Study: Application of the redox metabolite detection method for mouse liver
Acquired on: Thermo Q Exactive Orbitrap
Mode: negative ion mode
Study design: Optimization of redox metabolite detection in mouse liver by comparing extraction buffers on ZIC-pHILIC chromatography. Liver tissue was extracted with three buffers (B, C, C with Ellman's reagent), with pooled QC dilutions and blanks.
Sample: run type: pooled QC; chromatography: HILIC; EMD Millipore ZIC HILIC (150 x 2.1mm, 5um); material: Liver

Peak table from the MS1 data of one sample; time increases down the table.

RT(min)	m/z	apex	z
2.26	489.322	4.1e4	-
2.26	143.035	3.8e4	-
2.26	488.310	3.7e4	-
2.26	151.113	3.3e4	-
2.26	277.156	3.2e4	-
2.28	431.231	5.8e4	1
2.28	341.281	2.7e4	-
2.28	186.114	1.7e5	-
2.28	207.058	1.7e5	1
2.28	187.007	1.1e5	-
2.28	152.989	6.1e4	-
2.28	345.208	4.4e4	-
2.28	113.061	4.1e4	-
2.28	320.151	3.7e4	-
2.28	159.103	3.7e4	-
2.28	116.934	3.3e4	-
2.28	536.266	3.2e4	-
2.28	145.087	3.0e4	-
2.28	117.056	2.7e4	-
2.31	153.019	3.1e5	-
2.31	225.008	1.1e5	-
2.31	516.291	1.1e5	-
2.31	473.328	6.5e4	1
2.31	137.967	4.3e4	-
2.31	312.055	3.6e4	-
2.31	211.134	2.9e4	-
2.31	236.096	2.7e4	-
2.31	305.187	2.7e4	-
2.33	221.038	3.1e5	1
2.33	215.020	2.2e5	-
2.33	243.171	6.5e4	-
2.33	228.015	6.2e4	-
2.33	170.028	5.1e4	-
2.33	105.989	3.7e4	-
2.33	169.098	3.7e4	-
2.33	228.160	3.4e4	-
2.33	517.283	3.4e4	-
2.33	244.985	3.1e4	-
2.33	167.108	3.0e4	-
2.33	93.019	3.0e4	-
2.33	239.129	2.8e4	-
2.33	179.056	2.5e4	-
2.36	268.155	4.6e4	-
2.36	199.134	3.3e4	-
2.36	228.051	2.9e4	-
2.36	123.056	2.6e4	-
2.38	257.176	6.0e4	-
2.38	207.012	2.3e5	-
2.38	145.077	9.9e4	-
2.38	216.124	6.0e4	-
2.38	216.051	5.2e4	-
2.38	185.028	4.6e4	-
2.38	191.108	3.1e4	-
2.38	252.080	3.1e4	-
2.38	360.239	2.7e4	-
2.38	152.035	2.7e4	-
2.38	383.084	2.7e4	-
2.38	363.218	2.6e4	-
2.40	365.234	8.0e4	-
2.41	138.020	2.5e5	-
2.41	147.020	2.1e5	-
2.41	251.086	5.8e4	-
2.41	228.124	5.0e4	-
2.41	185.118	4.6e4	-
2.41	166.023	3.0e4	-
2.41	264.636	2.7e4	-
2.41	278.107	2.5e4	-
2.43	391.604	4.3e4	-
2.43	329.668	3.3e4	-
2.43	378.242	2.7e4	-
2.43	125.988	2.7e5	-
2.43	161.036	2.4e5	-
2.43	344.036	2.2e5	-
2.43	192.013	1.4e5	-
2.43	178.966	1.3e5	-
2.43	201.973	1.2e5	-
2.43	514.673	1.0e5	2
2.43	141.983	1.0e5	-
2.43	236.002	7.5e4	-
2.43	127.985	7.2e4	-
2.43	182.046	7.1e4	-
2.43	126.996	5.8e4	-
2.43	501.665	5.3e4	2
2.43	279.992	5.2e4	-
2.43	525.665	5.0e4	2
2.43	342.567	5.0e4	-
2.43	213.964	4.5e4	-
2.43	503.982	4.4e4	-
2.43	344.537	4.2e4	-
2.43	234.697	3.9e4	-
2.43	347.223	3.7e4	-
2.43	242.140	3.7e4	-
2.43	473.146	3.6e4	-
2.43	500.657	3.6e4	2
2.43	277.029	3.6e4	-
2.43	153.092	2.9e4	-
2.43	530.279	2.8e4	-
2.43	123.009	2.7e4	-
2.43	345.171	2.5e4	-
2.45	236.093	2.1e5	-
2.45	399.086	1.5e5	1
2.45	229.156	1.2e5	-
2.45	407.281	4.6e4	1
2.45	315.023	4.4e4	-
2.45	384.597	3.4e4	-
2.45	322.779	3.0e4	-
2.46	206.082	3.5e5	1
2.46	204.067	9.8e4	-
2.46	149.061	9.4e4	-
2.46	193.035	8.1e4	-
2.46	170.082	8.1e4	-
2.46	240.051	6.2e4	-
2.46	168.013	5.2e4	-
2.46	297.111	5.1e4	-
2.46	196.011	4.4e4	-
2.46	127.113	4.3e4	-
2.46	167.020	4.1e4	-
2.46	513.665	4.1e4	2
2.46	173.082	3.9e4	-
2.46	209.990	3.6e4	-
2.46	149.994	3.5e4	-
2.46	379.213	3.0e4	-
2.46	382.551	2.9e4	-
2.46	125.061	2.6e4	-
2.46	163.077	2.6e4	-
2.48	264.043	6.6e4	-
2.48	90.971	4.7e4	-
2.48	244.985	3.9e4	-
2.48	180.034	3.8e4	-
2.48	394.966	3.8e4	-
2.48	105.989	3.7e4	-
2.48	238.128	3.6e4	-
2.48	179.065	3.1e4	-
2.48	148.999	2.6e4	-
2.50	377.589	4.5e4	-
2.51	155.071	3.6e4	-
2.53	99.045	3.4e4	-
2.53	187.061	2.8e4	-
2.53	742.542	2.8e4	-
2.56	199.098	3.1e4	-
2.56	100.040	2.9e4	-
2.58	96.999	2.6e4	-
2.58	146.966	2.6e4	-
2.60	222.027	1.1e5	-
2.61	171.012	1.7e5	-
2.61	277.129	1.2e5	1
2.61	238.045	7.0e4	-
2.61	149.994	5.0e4	-
2.61	178.998	4.5e4	-
2.61	137.024	3.9e4	-
2.61	275.041	3.4e4	-
2.61	179.992	3.0e4	-
2.61	182.010	3.0e4	-
2.61	237.052	2.9e4	-
2.61	211.134	2.9e4	-
2.61	194.906	2.6e4	-
2.61	756.559	2.5e4	-
2.63	192.067	5.5e4	-
2.63	95.986	2.8e4	-
2.66	130.087	6.2e4	-
2.66	163.113	3.6e4	-
2.66	93.019	3.3e4	-
2.68	131.071	1.5e5	-
2.68	297.119	4.6e4	-
2.68	165.056	3.1e4	-
2.68	699.500	2.9e4	-
2.71	158.082	3.0e5	1
2.71	149.000	2.0e5	-
2.71	114.936	5.0e4	-
2.71	181.991	4.2e4	-
2.71	127.040	2.7e4	-
2.73	256.046	5.9e4	-
2.73	227.140	3.8e4	-
2.76	236.048	1.8e5	-
2.76	261.937	7.3e4	-
2.76	253.051	2.9e4	-
2.76	130.931	2.7e4	-
2.78	170.001	3.3e5	1
2.78	160.062	4.4e4	-
2.78	93.001	4.3e4	-
2.78	126.012	3.7e4	-
2.78	107.050	3.3e4	-
2.78	201.113	2.9e4	-
2.81	194.082	3.4e4	-
2.81	258.921	3.2e4	-
2.83	112.040	3.3e4	-
2.83	159.103	3.1e4	-
2.83	111.045	2.6e4	-
2.86	428.112	2.3e5	1
2.86	115.040	1.3e5	-
2.86	122.007	8.1e4	-
2.86	100.040	3.9e4	-
2.86	397.947	3.1e4	-
2.86	199.098	3.0e4	-
2.86	123.986	2.8e4	-
2.86	895.595	2.6e4	-
2.88	188.986	3.1e5	1
2.88	297.098	7.5e4	-
2.88	149.994	4.6e4	-
2.88	83.014	4.6e4	-
